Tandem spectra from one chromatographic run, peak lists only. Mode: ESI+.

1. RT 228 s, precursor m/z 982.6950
175.111:19 459.246:8 478.336:5 496.341:100 509.296:6 565.308:5 920.053:29

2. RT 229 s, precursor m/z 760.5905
121.101:5 125.062:27 131.072:28 133.087:100 184.074:21 294.951:18 311.291:36 466.285:10 509.332:7 578.396:12 602.049:18 700.407:7 702.351:17 743.552:27

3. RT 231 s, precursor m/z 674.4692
135.089:61 167.975:52 184.073:66 267.121:72 306.084:32 323.187:100 379.246:31 385.266:29 415.176:31 433.187:66 471.240:92 527.304:83 531.315:46 615.343:36

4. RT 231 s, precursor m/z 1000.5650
135.078:12 145.068:12 175.112:100 209.118:21 327.195:7 383.222:6 459.253:35 522.352:12 565.322:26 609.317:8 667.364:6 741.368:7 743.393:13 755.387:13

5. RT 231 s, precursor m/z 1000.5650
147.083:11 175.112:100 225.152:5 327.194:11 493.254:4 565.319:19 609.319:6 743.389:23 809.422:8 849.449:31 900.816:31 983.536:51 984.529:17

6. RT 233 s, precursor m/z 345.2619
69.070:4 71.086:10 73.009:4 80.050:4 87.027:4 114.037:100 142.032:12 161.131:4

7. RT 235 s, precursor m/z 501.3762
69.035:20 113.060:10 265.098:6 308.294:4 341.160:11 360.346:21 361.357:11 401.208:8 429.178:15 441.335:5 457.364:12 459.251:53 501.378:100

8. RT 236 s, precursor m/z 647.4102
71.084:18 239.127:4 245.153:6 314.279:4 322.184:12 323.198:36 347.197:100 348.199:5 534.248:7 590.116:5

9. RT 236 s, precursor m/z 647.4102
71.085:5 101.055:3 117.090:8 323.198:27 347.196:84 347.410:3 347.820:4 348.203:6 576.532:4 588.279:7 638.951:8 647.404:100

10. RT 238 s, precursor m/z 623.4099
80.054:5 88.077:9 89.058:7 323.196:82 324.200:6 375.150:3 384.217:4 441.105:5 605.302:3 606.415:3 614.937:7 623.401:100

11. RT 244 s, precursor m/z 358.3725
91.057:13 101.060:10 109.098:20 163.011:6 197.077:8 267.163:9 283.277:16 358.368:100

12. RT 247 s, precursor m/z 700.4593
86.095:23 117.090:11 184.073:46 185.067:10 237.106:9 373.212:100 374.213:18 415.106:7 517.390:25 518.378:11 531.311:6 626.324:7 641.375:10 700.458:31

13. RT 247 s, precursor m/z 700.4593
67.056:15 104.015:3 184.073:9 373.210:100 374.209:16 641.377:5 682.478:10 700.452:57

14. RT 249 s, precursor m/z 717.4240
137.021:12 184.073:19 335.253:8 349.187:13 390.190:4 717.414:100

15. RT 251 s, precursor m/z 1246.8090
104.104:10 488.279:8 502.732:6 546.352:100 547.351:16 815.458:24 815.961:7 816.455:11 918.560:5

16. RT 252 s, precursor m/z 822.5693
104.104:14 123.080:35 133.085:10 135.081:21 457.236:19 465.238:33 546.353:100 568.331:10 572.370:28

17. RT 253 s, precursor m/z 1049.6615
341.299:14 487.283:8 488.279:5 526.372:12 546.352:89 547.354:32 699.432:27 775.479:9 1031.518:15 1048.114:6 1049.654:100

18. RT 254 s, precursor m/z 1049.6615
104.107:17 161.095:6 493.256:4 546.348:26 547.354:3 562.320:5 863.910:8 921.974:4 935.982:3 937.471:4 1049.650:100

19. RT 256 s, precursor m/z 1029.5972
167.975:5 526.294:8 527.288:11 546.353:15 547.359:6 720.137:3 1029.585:100

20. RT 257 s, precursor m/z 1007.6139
465.235:14 504.308:29 524.365:6 525.376:7 526.288:100 526.381:7 526.847:6 683.375:3 1007.600:36

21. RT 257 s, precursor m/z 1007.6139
443.250:10 484.353:3 504.304:17 505.310:7 524.371:8 526.288:40 527.288:9 546.342:6 685.511:6 913.428:4 977.685:5 989.545:15 991.113:5 1007.601:100

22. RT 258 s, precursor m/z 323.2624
93.070:11 95.083:9 135.117:19 191.177:6 235.091:6 305.250:9 323.258:100

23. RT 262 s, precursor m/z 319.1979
64.970:4 81.000:11 121.099:9 319.195:100

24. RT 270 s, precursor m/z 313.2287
230.958:13 296.329:36 313.233:100

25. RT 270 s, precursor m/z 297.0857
152.066:9 153.124:8 163.110:34 247.242:18 247.833:3 265.019:12 265.253:40 281.053:100 282.048:11

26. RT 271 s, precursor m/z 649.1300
95.047:12 221.170:3 265.160:7 509.161:8 529.293:5 529.890:4 617.356:3 617.404:1 649.122:100

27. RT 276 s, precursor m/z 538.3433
73.065:12 100.111:15 135.078:8 184.073:19 191.128:6 209.118:62 210.120:17 238.035:3 281.175:100 282.180:28 422.399:10 521.311:10 522.445:11

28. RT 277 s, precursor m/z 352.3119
106.964:4 111.040:21 115.091:33 123.116:9 133.084:24 177.114:8 181.082:10 195.122:100 265.099:9 300.278:20 316.311:10 335.275:15

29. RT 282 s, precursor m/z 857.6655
301.203:6 506.074:5 574.372:8 716.548:11 812.485:9 836.402:11 839.562:10 854.931:14 857.654:100

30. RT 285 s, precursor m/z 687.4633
89.058:36 104.993:25 110.096:13 132.985:32 301.208:25 327.227:100 328.234:27 357.149:15 383.209:17 409.230:14 579.106:15 605.448:21 606.450:23 687.466:17

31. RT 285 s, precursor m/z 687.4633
109.063:9 128.954:13 151.111:24 155.103:37 302.145:12 327.226:32 329.234:15 409.228:13 431.309:27 483.369:17 579.109:11 605.448:15 674.913:11 687.458:100

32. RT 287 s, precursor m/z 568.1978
137.057:29 147.065:30 207.071:22 223.062:24 237.079:86 266.996:25 281.051:100 282.047:27 288.149:21 341.017:32 355.069:78 356.068:65 371.104:49 427.299:23

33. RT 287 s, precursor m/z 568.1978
91.052:14 147.065:12 223.060:19 237.079:23 241.133:11 281.049:27 297.079:16 355.070:38 355.708:16 356.068:9 371.099:100 415.042:14 503.106:23 519.136:27

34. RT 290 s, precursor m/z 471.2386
269.202:5 323.140:32 373.199:8 389.755:17 453.260:8 471.234:100

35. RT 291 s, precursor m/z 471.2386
181.078:12 236.243:33 267.123:17 413.245:15 430.331:19 454.282:5 471.234:100

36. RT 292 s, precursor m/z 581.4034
137.056:100 147.063:57 193.192:31 285.241:57 475.997:21 519.287:19 550.419:47

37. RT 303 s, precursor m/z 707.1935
149.063:43 155.086:47 193.083:100 225.060:40 268.991:30 281.048:40 283.050:28 341.016:46 355.069:29 357.065:97 358.074:99 359.074:35 434.999:33 504.450:30

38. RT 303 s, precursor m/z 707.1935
83.086:58 224.080:37 284.052:100 346.006:35 358.063:63 376.098:51 432.104:25 449.111:31 523.131:12

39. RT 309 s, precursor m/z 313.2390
62.060:10 96.089:16 226.096:5 268.198:23 313.236:100

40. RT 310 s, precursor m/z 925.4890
371.100:8 443.200:5 445.114:6 506.191:6 518.314:3 519.114:5 553.780:8 554.785:6 572.806:2 750.053:3 859.910:12 873.300:4 925.479:100

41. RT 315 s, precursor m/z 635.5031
101.061:2 118.988:3 241.120:2 329.241:47 339.287:3 350.299:2 494.302:6 599.542:5 635.494:100

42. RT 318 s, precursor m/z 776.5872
149.046:16 207.034:17 223.064:45 267.001:21 281.051:63 341.019:43 355.070:100 356.070:55 371.101:88 372.103:23 429.088:70 430.088:16 445.120:23 503.106:17

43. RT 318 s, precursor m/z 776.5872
223.064:15 281.051:24 297.082:23 355.071:38 371.101:100 372.100:33 389.112:8 429.088:37 430.092:16 445.121:42 446.117:9 503.108:39 504.106:17 776.582:8

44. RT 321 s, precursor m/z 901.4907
97.029:6 115.075:9 175.146:9 184.074:17 263.235:15 286.989:86 301.212:11 337.281:23 623.505:11 624.504:50 625.502:8 637.485:6 768.444:5 901.486:100

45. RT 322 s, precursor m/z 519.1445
73.049:58 97.099:15 104.990:17 109.100:30 123.116:45 147.064:100 151.146:14 232.101:16 329.322:14 341.019:88 342.021:32 342.057:4 355.064:18

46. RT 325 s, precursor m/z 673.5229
105.068:5 121.102:12 133.083:9 139.110:10 145.102:6 336.269:8 341.013:8 353.265:7 356.067:6 363.188:7 416.034:8 417.023:6 638.092:8 673.514:100

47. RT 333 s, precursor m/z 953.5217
286.990:26 304.991:6 770.530:6 873.032:9 953.510:100

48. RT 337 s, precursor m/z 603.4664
95.083:14 98.984:13 149.062:18 149.132:19 209.135:11 217.156:7 267.261:17 287.235:3 293.204:5 319.226:9 603.460:100

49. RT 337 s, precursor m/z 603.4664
131.082:100 177.160:44 285.241:46

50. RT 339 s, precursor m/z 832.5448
145.140:10 146.986:6 184.072:100 185.076:9 186.077:7 201.111:10 208.000:30 647.496:7 745.489:4 773.455:12 774.496:10 832.545:23

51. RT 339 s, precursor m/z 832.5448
121.062:21 184.072:43 193.086:3 207.997:5 339.287:4 574.349:2 575.107:9 649.456:10 750.498:4 832.541:100

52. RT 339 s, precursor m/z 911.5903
95.050:7 97.102:5 109.097:14 131.086:5 184.073:67 281.055:7 339.288:7 370.281:6 371.103:9 582.802:6 651.533:55 653.112:6 852.552:21 853.555:100

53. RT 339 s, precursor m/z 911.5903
184.074:12 284.020:5 339.290:7 355.071:5 372.106:4 393.286:4 415.039:4 638.091:5 650.518:6 651.532:36 652.538:18 852.547:15 853.556:100 854.555:14

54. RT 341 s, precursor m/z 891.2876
60.056:100 307.260:49 353.302:52 539.942:29 624.031:58 630.539:27 833.555:27 882.585:35

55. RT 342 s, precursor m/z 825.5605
86.096:8 166.061:5 173.131:6 184.073:100 185.075:23 186.080:10 268.995:16 427.269:5 451.509:11 617.440:5 640.533:9 766.449:11 767.462:21 775.505:7

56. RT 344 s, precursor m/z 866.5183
71.071:10 184.074:9 198.087:11 285.223:5 494.809:8 807.430:12 848.561:5 866.508:100

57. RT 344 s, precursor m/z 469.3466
89.058:100 175.019:31 253.241:74

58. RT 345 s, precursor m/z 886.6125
73.066:6 97.100:6 121.099:5 184.073:45 268.215:8 285.223:5 286.223:7 341.304:28 342.308:20 625.520:12 626.524:100 627.533:33 828.552:45 829.557:6

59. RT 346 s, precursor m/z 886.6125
184.072:4 267.212:4 341.245:4 341.307:11 342.310:18 625.518:20 626.523:100 627.531:38 828.554:74 829.557:12

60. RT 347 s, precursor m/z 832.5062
61.084:7 184.073:100 185.077:39 186.077:7 208.000:15 429.075:11 625.524:9 687.480:7 691.468:23 750.504:10 763.506:10 771.482:6 789.438:14 832.497:67

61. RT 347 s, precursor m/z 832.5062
184.073:33 186.077:18 187.081:9 647.501:12 648.515:4 687.485:4 689.488:3 750.488:6 789.446:6 826.528:3 832.498:100

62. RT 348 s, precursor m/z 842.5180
86.098:54 162.954:21 184.073:47 419.731:4 659.438:7 659.505:8 660.452:8 718.498:9 783.432:100 784.413:12 842.510:88

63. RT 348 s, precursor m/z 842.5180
162.955:9 184.072:13 783.428:6 784.441:2 806.548:7 842.509:100

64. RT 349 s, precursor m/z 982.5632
329.158:6 717.485:16 826.532:10 900.549:73 902.675:6 966.743:8 974.159:13 982.552:100

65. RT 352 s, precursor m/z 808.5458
131.084:8 164.007:10 184.072:100 185.076:41 186.076:37 201.164:6 314.278:5 381.235:5 623.504:72 624.507:9 629.454:7 643.448:12 667.468:10 788.519:6

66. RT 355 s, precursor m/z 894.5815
86.094:39 117.090:12 146.980:39 154.126:50 163.109:73 184.071:65 355.064:16 417.255:27 711.492:25 712.500:22 738.480:28 812.509:19 835.488:100 836.489:49

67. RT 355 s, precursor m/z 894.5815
143.066:91 310.280:20 430.090:100 738.487:69 805.559:47 835.492:95 836.485:29 837.479:19

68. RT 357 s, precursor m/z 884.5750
86.095:38 185.073:47 186.082:100 269.229:14 283.021:19 385.270:40 625.514:63 677.549:53 699.467:16 743.456:22 776.518:23 802.534:64 876.562:28

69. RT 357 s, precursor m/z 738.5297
86.095:15 184.072:100 285.167:18 371.212:5 395.189:11 395.349:10 476.271:13 596.475:8 597.481:63 598.242:7 598.497:15 657.461:6 658.519:11 738.540:71

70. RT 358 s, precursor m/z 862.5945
184.072:100 186.070:24 207.998:25 210.003:26 602.527:7 603.530:66 655.553:8 677.554:51 678.592:20 721.476:10 802.523:5 804.551:45 806.078:4

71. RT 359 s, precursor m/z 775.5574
140.079:4 146.981:4 184.073:100 603.536:11 604.532:10 717.444:8

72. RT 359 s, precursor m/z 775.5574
184.072:100 365.309:7 397.112:4 603.535:36 604.534:8 634.493:7 717.454:4 752.526:5 758.549:3 775.566:5

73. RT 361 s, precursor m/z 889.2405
133.084:12 147.062:9 163.146:16 184.074:13 269.222:6 341.306:32 345.276:15 355.067:13 622.493:11 628.534:7 629.549:100 630.252:13 686.565:8 831.566:20

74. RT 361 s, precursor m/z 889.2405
217.120:7 279.226:4 295.095:8 311.295:4 335.073:4 429.088:16 629.548:100 830.569:14 831.569:21 831.643:3

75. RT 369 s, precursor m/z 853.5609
184.071:31 671.501:33 672.505:19 764.526:37 795.491:100

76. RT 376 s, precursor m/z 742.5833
184.075:13 186.080:71 479.289:100 479.423:6 601.504:16

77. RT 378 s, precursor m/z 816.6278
91.056:6 184.073:47 311.235:4 675.534:100 676.541:12 758.571:61 758.634:8 759.577:8

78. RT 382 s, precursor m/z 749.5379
81.069:21 91.055:28 94.074:5 96.089:12 364.261:49 365.262:26 366.267:10 385.273:45 386.278:70 391.275:22 508.281:28 509.270:5 608.516:26 749.530:100

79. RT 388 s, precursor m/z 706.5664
184.072:100 185.047:7 186.075:8 283.261:18 293.227:27 361.272:3

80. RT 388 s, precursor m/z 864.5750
775.084:13 782.565:66 783.565:20 864.573:100

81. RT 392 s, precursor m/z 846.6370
184.073:29 846.637:100

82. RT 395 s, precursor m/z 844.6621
182.191:16 184.075:21 786.601:100 787.607:8

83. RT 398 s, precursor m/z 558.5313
137.133:16 257.228:29 275.236:30 285.241:30 285.301:17 292.264:5 523.474:28 558.526:100

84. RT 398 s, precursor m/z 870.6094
593.415:7 687.534:7 810.543:6 812.619:47 813.613:19 817.688:8 870.604:100

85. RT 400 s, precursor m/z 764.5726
184.074:30 387.288:22 491.342:15 623.342:37 623.504:100 623.536:61 624.507:16 666.458:11

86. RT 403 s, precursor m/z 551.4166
97.090:5 107.049:8 137.094:6 137.124:6 145.102:5 158.102:6 195.198:9 471.241:3 551.409:100

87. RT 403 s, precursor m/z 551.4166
127.074:3 171.117:2 296.300:7 533.466:4 534.528:2 551.409:100

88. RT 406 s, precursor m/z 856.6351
86.096:8 184.073:100 657.570:4 673.514:7 674.519:7 751.527:5 797.502:15 798.512:6 856.638:56

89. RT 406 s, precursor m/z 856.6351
184.072:28 694.646:5 798.522:6 856.641:100

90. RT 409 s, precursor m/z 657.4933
64.977:7 159.119:21 283.240:15 313.274:34 347.279:8 359.248:4 459.283:9 640.615:8 657.487:100

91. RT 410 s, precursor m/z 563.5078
83.084:15 93.071:4 102.982:7 109.099:4 137.134:7 146.015:8 264.233:6 282.275:9 361.191:5 507.401:5 527.894:3 546.523:9 547.390:7 563.501:100

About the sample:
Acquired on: 6560 Q-TOF LC/MS
Study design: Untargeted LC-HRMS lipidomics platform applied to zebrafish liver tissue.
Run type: pooled QC
Title: Lipidomics of zebrafish liver tissues
Tags: lipidomics
